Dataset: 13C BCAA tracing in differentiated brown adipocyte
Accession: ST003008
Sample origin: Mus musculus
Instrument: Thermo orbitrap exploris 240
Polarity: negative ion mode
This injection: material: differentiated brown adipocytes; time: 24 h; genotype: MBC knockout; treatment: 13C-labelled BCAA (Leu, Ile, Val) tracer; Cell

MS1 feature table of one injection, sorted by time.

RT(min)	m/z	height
2.10	267.0908	2.7e5
2.10	161.0456	2.2e5
2.10	152.0064	2.1e5
2.10	308.1354	1.9e5
2.10	187.0977	1.4e5
2.10	370.9536	1.3e5
2.10	179.0296	9.5e4
2.10	84.0091	9.4e4
2.10	191.0926	9.2e4
2.10	191.0020	8.7e4
2.11	72.9931	5.3e5
2.11	88.0404	2.7e5
2.11	414.8869	2.7e5
2.11	307.0469	2.6e5
2.11	233.0100	2.1e5
2.11	175.0432	1.9e5
2.11	412.9047	1.8e5
2.11	152.0102	1.4e5
2.11	474.8540	1.3e5
2.11	194.0492	9.8e4
2.11	243.0543	9.6e4
2.11	387.1295	7.9e4
2.11	269.2124	6.7e4
2.13	396.9307	3.9e5
2.13	178.0510	3.5e5
2.13	347.2799	3.1e5
2.13	103.0037	2.0e5
2.13	234.0984	2.0e5
2.13	352.9377	1.3e5
2.13	145.0871	1.2e5
2.13	133.9959	1.2e5
2.13	153.0038	1.2e5
2.13	126.0197	1.1e5
2.13	196.0252	1.0e5
2.13	147.0299	9.9e4
2.13	194.0536	9.0e4
2.13	163.0513	8.9e4
2.13	160.9745	8.6e4
2.13	116.0718	7.8e4
2.13	173.1183	7.7e4
2.13	195.0507	7.6e4
2.13	108.0217	7.6e4
2.13	126.0310	7.4e4
2.13	114.9357	7.4e4
2.13	133.9997	6.8e4
2.14	129.0139	3.9e5
2.14	137.0456	3.2e5
2.14	270.9351	2.2e5
2.14	166.0622	1.8e5
2.14	265.0752	1.8e5
2.14	294.1197	1.5e5
2.14	74.0247	1.3e5
2.14	234.0078	1.1e5
2.14	170.0459	1.1e5
2.14	207.0512	9.4e4
2.14	235.1201	8.4e4
2.14	200.0023	8.1e4
2.14	311.0443	7.7e4
2.14	303.0212	6.6e4
2.16	177.0405	8.1e5
2.16	237.0617	3.4e5
2.16	117.0194	3.0e5
2.16	292.9769	2.6e5
2.16	373.2957	2.5e5
2.16	295.1401	1.8e5
2.16	202.0904	1.3e5
2.16	151.0549	1.3e5
2.16	365.1173	1.3e5
2.16	276.9430	1.1e5
2.16	430.8610	1.1e5
2.16	330.9564	1.0e5
2.16	95.9761	9.9e4
2.16	222.9533	8.7e4
2.16	275.0571	8.0e4
2.16	205.0289	7.1e4
2.16	117.0558	7.0e4
2.16	212.0058	6.5e4
2.17	131.0350	1.0e6
2.17	107.0503	8.3e5
2.17	151.0580	3.7e5
2.17	279.0294	3.6e5
2.17	253.0208	2.8e5
2.17	336.9645	2.6e5
2.17	199.1706	2.4e5
2.17	330.9020	2.1e5
2.17	106.0425	1.9e5
2.17	197.0570	1.8e5
2.17	315.9273	1.7e5
2.17	255.9607	1.7e5
2.17	147.0453	1.3e5
2.17	151.0692	1.3e5
2.17	202.0632	1.2e5
2.17	136.0405	1.2e5
2.17	151.0517	1.1e5
2.17	227.1653	1.0e5
2.17	231.0874	1.0e5
2.17	319.0105	1.0e5
2.17	194.9399	9.8e4
2.17	256.9578	9.5e4
2.17	129.0194	8.2e4
2.17	204.0879	8.0e4
2.17	168.9894	6.7e4
2.18	228.9842	4.3e5
2.18	184.0615	2.3e5
2.18	171.1391	2.2e5
2.18	327.1299	2.1e5
2.18	238.0933	2.1e5
2.18	374.9486	1.8e5
2.18	434.8614	1.5e5
2.18	337.0239	1.4e5
2.18	241.2175	1.4e5
2.18	392.9049	1.4e5
2.18	305.0448	1.4e5
2.18	197.0125	1.3e5
2.18	338.9637	1.2e5
2.18	206.0207	1.2e5
2.18	103.0401	1.1e5
2.18	163.0613	9.3e4
2.18	269.2487	8.2e4
2.18	96.0091	7.9e4
2.18	294.9428	7.7e4
2.20	235.0824	4.9e5
2.20	149.0456	4.4e5
2.20	151.0575	4.1e5
2.20	157.1234	3.4e5
2.20	365.0111	2.5e5
2.20	234.9215	2.1e5
2.20	214.0490	1.9e5
2.20	391.0733	1.6e5
2.20	195.0080	1.1e5
2.20	325.0447	1.0e5
2.20	179.0300	1.0e5
2.20	169.0274	8.7e4
2.20	311.9018	8.0e4
2.20	307.1344	8.0e4
2.20	127.0151	7.5e4
2.20	177.0306	6.6e4
2.21	213.0174	6.2e5
2.21	309.0706	3.9e5
2.21	310.9023	3.5e5
2.21	119.0171	2.1e5
2.21	383.0218	8.7e4
2.21	195.0876	8.6e4
2.23	113.0245	6.6e5
2.23	202.0869	3.5e5
2.23	151.0645	3.4e5
2.23	203.0858	2.5e5
2.23	203.0867	2.4e5
2.23	213.0770	2.1e5
2.23	271.0592	2.1e5
2.23	113.9914	1.6e5
2.23	282.0865	1.4e5
2.23	180.0303	1.0e5
2.23	273.0563	9.7e4
2.23	270.0735	9.2e4
2.23	283.0203	8.6e4
2.24	203.0326	5.7e5
2.24	116.9725	2.2e5
2.24	195.0140	1.1e5
2.24	226.0126	9.8e4
2.24	208.9346	8.8e4
2.24	339.0942	8.5e4
2.24	251.0060	7.7e4
2.24	109.0408	7.4e4
2.24	345.0911	7.0e4
2.26	253.0001	8.1e5
2.26	306.1310	7.0e5
2.26	171.9966	5.7e5
2.26	203.0743	3.8e5
2.26	364.9827	2.8e5
2.26	228.9556	2.4e5
2.26	399.0714	2.2e5
2.26	96.9600	2.0e5
2.26	273.0727	1.6e5
2.26	118.9696	1.1e5
2.26	95.0251	9.3e4
2.26	316.9825	9.1e4
2.26	268.9740	8.3e4
2.26	303.1033	8.0e4
2.26	153.9816	7.9e4
2.26	238.0107	7.3e4
2.26	303.0855	7.2e4
2.26	316.0360	6.6e4
2.27	373.0208	2.1e5
2.27	79.9573	2.0e5
2.27	340.9516	1.1e5
2.27	230.9525	1.0e5
2.27	335.0035	7.4e4
2.28	170.9919	4.4e5
2.28	299.0774	2.7e5
2.28	202.0886	1.9e5
2.28	201.0172	1.2e5
2.28	202.0669	1.2e5
2.28	231.0988	9.8e4
2.28	202.0989	7.4e4
2.28	315.0159	7.4e4
2.28	416.0219	6.7e4
2.28	202.0547	6.7e4
2.30	191.0133	9.1e5
2.30	255.9746	8.1e5
